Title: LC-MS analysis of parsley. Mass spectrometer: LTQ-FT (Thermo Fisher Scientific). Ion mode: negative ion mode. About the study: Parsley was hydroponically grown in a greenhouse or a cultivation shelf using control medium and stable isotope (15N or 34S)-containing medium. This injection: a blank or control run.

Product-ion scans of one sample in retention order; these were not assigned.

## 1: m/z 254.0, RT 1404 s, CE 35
239.0, 6
235.9, 92
218.0, 53
216.0, 6
210.0, 11
209.1, 10
208.1, 100
207.2, 60
193.0, 5
185.0, 11
130.2, 3

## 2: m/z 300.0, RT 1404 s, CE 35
281.6, 5
264.1, 5
261.9, 2
257.0, 2
255.9, 3
254.1, 100
253.0, 3
231.9, 2

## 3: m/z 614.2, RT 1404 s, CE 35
596.8, 69
595.9, 94
584.0, 9
578.0, 100
574.0, 26
568.8, 28
567.9, 42
524.0, 24
518.2, 23

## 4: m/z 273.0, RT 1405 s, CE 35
258.0, 12
255.0, 5
228.9, 5
227.1, 100
180.9, 2

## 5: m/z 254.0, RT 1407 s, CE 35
236.0, 52
217.9, 27
216.0, 14
209.3, 5
208.0, 100
207.2, 15

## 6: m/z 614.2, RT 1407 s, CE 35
613.8, 23
605.1, 36
595.9, 24
591.2, 68
569.7, 76
568.0, 100
550.1, 22
538.1, 26
526.2, 60
478.0, 11

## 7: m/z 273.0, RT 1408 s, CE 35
258.0, 6
254.9, 4
236.6, 2
227.0, 100
180.8, 4

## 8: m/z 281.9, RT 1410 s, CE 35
246.0, 2
238.0, 3
235.9, 100

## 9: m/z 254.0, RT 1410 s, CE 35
235.9, 45
226.0, 5
217.9, 27
215.9, 8
208.1, 100
206.9, 17
192.3, 3
137.2, 3

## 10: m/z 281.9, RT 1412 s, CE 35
264.0, 3
246.0, 4
238.1, 2
236.0, 100

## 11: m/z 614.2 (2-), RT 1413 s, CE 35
651.8, 5
613.8, 41
595.3, 63
593.8, 29
591.6, 18
581.9, 30
570.8, 10
568.1, 100
551.6, 20

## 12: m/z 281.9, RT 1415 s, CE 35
246.0, 2
238.1, 5
236.0, 100

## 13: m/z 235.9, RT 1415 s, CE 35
221.0, 47
191.9, 100
147.9, 7
145.9, 92

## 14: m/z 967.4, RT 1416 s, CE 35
967.5, 100
923.7, 38
874.6, 29
847.0, 55

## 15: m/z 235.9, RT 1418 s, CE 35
220.9, 52
192.0, 82
191.3, 16
189.9, 2
147.9, 12
145.8, 100

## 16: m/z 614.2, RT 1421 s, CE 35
596.3, 22
595.7, 99
590.8, 33
581.0, 16
570.8, 22
567.6, 100
560.7, 8
512.0, 8

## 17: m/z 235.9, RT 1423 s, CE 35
221.0, 72
192.0, 99
191.3, 8
190.0, 5
147.9, 12
145.9, 100

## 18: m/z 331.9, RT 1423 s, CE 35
313.7, 4
310.7, 2
304.3, 7
303.7, 2
293.9, 3
288.1, 2
285.9, 100
272.8, 5
239.9, 19
226.8, 3

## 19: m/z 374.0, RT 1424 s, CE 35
356.0, 33
345.7, 5
329.8, 19
328.0, 100
311.9, 6
306.1, 3
284.2, 15
281.9, 48

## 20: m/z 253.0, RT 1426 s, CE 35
209.0, 3
207.0, 100

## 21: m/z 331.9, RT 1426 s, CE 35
315.1, 3
295.3, 5
286.0, 100
285.3, 9
276.1, 3
239.9, 20
236.0, 14

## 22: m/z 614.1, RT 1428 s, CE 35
604.6, 72
602.8, 15
595.7, 9
594.0, 9
586.8, 69
567.7, 33
545.9, 100
500.0, 23
467.8, 13
222.4, 24

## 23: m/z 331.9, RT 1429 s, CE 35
314.0, 11
303.9, 4
286.0, 100
270.2, 6
269.1, 2
240.0, 11
237.9, 3
236.0, 8
102.0, 2

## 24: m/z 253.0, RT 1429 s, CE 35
209.1, 3
207.0, 100

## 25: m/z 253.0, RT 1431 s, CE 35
208.8, 2
207.0, 100

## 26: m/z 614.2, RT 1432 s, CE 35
607.5, 31
598.6, 89
595.9, 55
587.1, 26
584.2, 14
579.5, 100
571.8, 27
567.8, 74
549.5, 91
546.2, 49
527.0, 38
467.9, 19

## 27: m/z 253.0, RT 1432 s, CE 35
207.1, 100

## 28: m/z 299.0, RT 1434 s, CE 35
253.0, 100
207.1, 3

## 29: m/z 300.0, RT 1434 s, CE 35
282.1, 4
281.4, 4
264.0, 5
256.0, 10
254.1, 100
253.0, 10
207.8, 5

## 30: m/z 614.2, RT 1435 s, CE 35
596.8, 93
596.1, 65
582.8, 50
567.6, 100

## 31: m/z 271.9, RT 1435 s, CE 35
257.0, 100
255.0, 12
253.9, 22
253.3, 2
244.2, 5
236.1, 18
226.0, 37

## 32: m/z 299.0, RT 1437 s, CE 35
281.1, 3
253.1, 100

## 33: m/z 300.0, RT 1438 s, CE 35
282.3, 2
281.7, 4
257.3, 3
254.1, 100
253.1, 10
246.8, 4
231.2, 2
227.2, 2

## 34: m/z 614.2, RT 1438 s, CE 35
595.9, 39
588.9, 73
582.4, 63
574.9, 43
569.8, 58
568.0, 37
523.6, 61
365.7, 100

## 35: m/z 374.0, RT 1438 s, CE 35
365.0, 2
357.0, 4
356.0, 29
329.1, 6
327.9, 98
305.8, 12
302.4, 4
299.8, 4
284.9, 4
282.0, 100
271.9, 3
271.1, 3

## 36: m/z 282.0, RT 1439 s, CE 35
245.8, 2
237.9, 4
235.9, 100

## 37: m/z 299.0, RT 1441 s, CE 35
281.0, 2
254.8, 2
253.0, 100

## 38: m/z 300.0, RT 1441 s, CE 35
282.0, 6
273.3, 2
263.9, 7
256.0, 4
254.1, 100
253.0, 16
207.1, 2

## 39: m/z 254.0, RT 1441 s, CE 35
239.0, 3
235.9, 67
227.1, 2
226.2, 4
218.0, 33
215.6, 2
208.1, 100
207.0, 39
179.8, 3

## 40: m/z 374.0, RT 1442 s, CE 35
359.1, 3
355.8, 17
331.9, 2
330.0, 3
328.0, 100
294.1, 2
282.0, 62
271.9, 6

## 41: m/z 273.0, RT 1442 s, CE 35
257.9, 5
255.0, 3
228.9, 3
227.1, 100
181.0, 5

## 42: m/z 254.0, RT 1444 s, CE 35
235.9, 45
224.0, 5
217.8, 16
216.0, 3
210.0, 6
207.9, 100
207.0, 25

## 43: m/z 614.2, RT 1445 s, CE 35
605.3, 87
604.6, 35
602.6, 22
596.0, 100
571.9, 45
570.1, 51
568.0, 75
555.0, 29
547.0, 77
526.1, 15

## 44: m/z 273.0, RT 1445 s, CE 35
258.1, 5
229.0, 4
227.1, 100
226.5, 5
180.8, 6

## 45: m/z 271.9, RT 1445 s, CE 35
257.0, 100
255.0, 7
254.1, 19
236.0, 22
227.9, 3
226.1, 27
225.4, 6

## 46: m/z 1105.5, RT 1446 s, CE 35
1086.4, 100
1069.0, 35
975.9, 75
873.4, 37

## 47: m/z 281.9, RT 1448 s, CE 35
263.9, 3
253.9, 3
246.0, 3
237.9, 3
235.9, 100

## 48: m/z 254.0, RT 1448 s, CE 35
236.0, 47
217.9, 19
209.9, 5
208.0, 100
206.9, 32
195.7, 4
172.1, 2

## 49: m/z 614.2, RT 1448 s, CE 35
582.6, 47
581.3, 18
576.9, 22
570.0, 43
567.9, 100
555.9, 76
553.0, 16
547.0, 34
546.1, 20
529.9, 41
523.3, 35
355.9, 31

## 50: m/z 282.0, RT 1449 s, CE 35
238.1, 3
236.0, 100

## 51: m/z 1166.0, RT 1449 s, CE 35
1133.6, 60
1129.2, 29
1111.2, 21
1006.1, 100
937.7, 3

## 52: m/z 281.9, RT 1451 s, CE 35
238.1, 3
236.0, 100

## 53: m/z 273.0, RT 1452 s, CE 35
258.1, 3
227.1, 100
181.1, 2

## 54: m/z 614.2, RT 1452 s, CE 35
597.5, 22
595.7, 91
590.9, 32
581.9, 70
570.1, 64
568.0, 100
508.1, 35

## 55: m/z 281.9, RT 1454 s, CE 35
254.0, 2
245.9, 3
238.1, 5
235.9, 100

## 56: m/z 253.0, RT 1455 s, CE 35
209.0, 3
207.0, 100

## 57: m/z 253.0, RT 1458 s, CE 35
209.1, 3
207.0, 100

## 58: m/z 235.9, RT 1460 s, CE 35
221.0, 47
191.9, 100
148.0, 14
145.9, 97

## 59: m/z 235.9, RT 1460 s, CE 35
220.9, 64
217.9, 2
191.8, 89
147.9, 15
145.9, 100
101.9, 2

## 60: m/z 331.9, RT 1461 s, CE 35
314.5, 5
313.8, 11
304.2, 4
296.0, 4
285.9, 100
240.1, 8
235.7, 3
225.9, 4

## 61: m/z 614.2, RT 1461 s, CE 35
607.2, 100
599.1, 19
596.0, 28
591.8, 44
570.7, 14
569.8, 46
540.7, 29
525.9, 19
513.5, 39
502.9, 37
501.2, 12
467.9, 37
453.4, 10
357.2, 32

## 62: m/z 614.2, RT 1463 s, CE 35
599.7, 49
598.5, 48
596.8, 66
595.2, 45
586.3, 56
582.9, 75
567.5, 91
546.8, 78
468.6, 41
294.2, 100

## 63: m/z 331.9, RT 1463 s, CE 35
304.3, 3
296.1, 4
288.0, 12
285.9, 100
240.0, 7
175.0, 3

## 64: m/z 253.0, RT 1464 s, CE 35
208.9, 3
207.1, 100

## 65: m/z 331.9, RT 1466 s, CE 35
313.8, 4
287.9, 2
286.0, 100
240.0, 15

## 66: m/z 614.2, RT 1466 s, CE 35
599.8, 12
595.7, 14
593.9, 41
592.6, 34
591.6, 100
582.3, 22
573.7, 17
569.8, 65
568.0, 33
563.0, 31
552.0, 36
526.1, 91
430.2, 21

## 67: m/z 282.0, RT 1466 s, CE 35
238.0, 4
235.9, 100

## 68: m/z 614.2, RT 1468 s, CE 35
595.9, 100
583.7, 76
581.7, 48
568.9, 85
553.2, 15
546.8, 16
523.8, 7
510.8, 12
431.4, 31

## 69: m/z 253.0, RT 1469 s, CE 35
208.9, 2
207.0, 100

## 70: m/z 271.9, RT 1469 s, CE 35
256.9, 100
255.1, 7
254.0, 24
236.0, 28
227.9, 8
225.9, 26
225.2, 3
209.9, 2

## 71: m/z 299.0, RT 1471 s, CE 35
255.0, 2
253.0, 100
206.9, 2

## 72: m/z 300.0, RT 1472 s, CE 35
281.9, 10
264.1, 3
262.0, 4
256.0, 6
254.0, 100
253.1, 14
232.0, 4
207.8, 6

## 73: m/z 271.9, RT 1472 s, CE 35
257.0, 100
255.2, 2
254.1, 13
236.0, 18
228.0, 5
225.9, 26

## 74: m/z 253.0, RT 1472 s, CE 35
207.0, 100
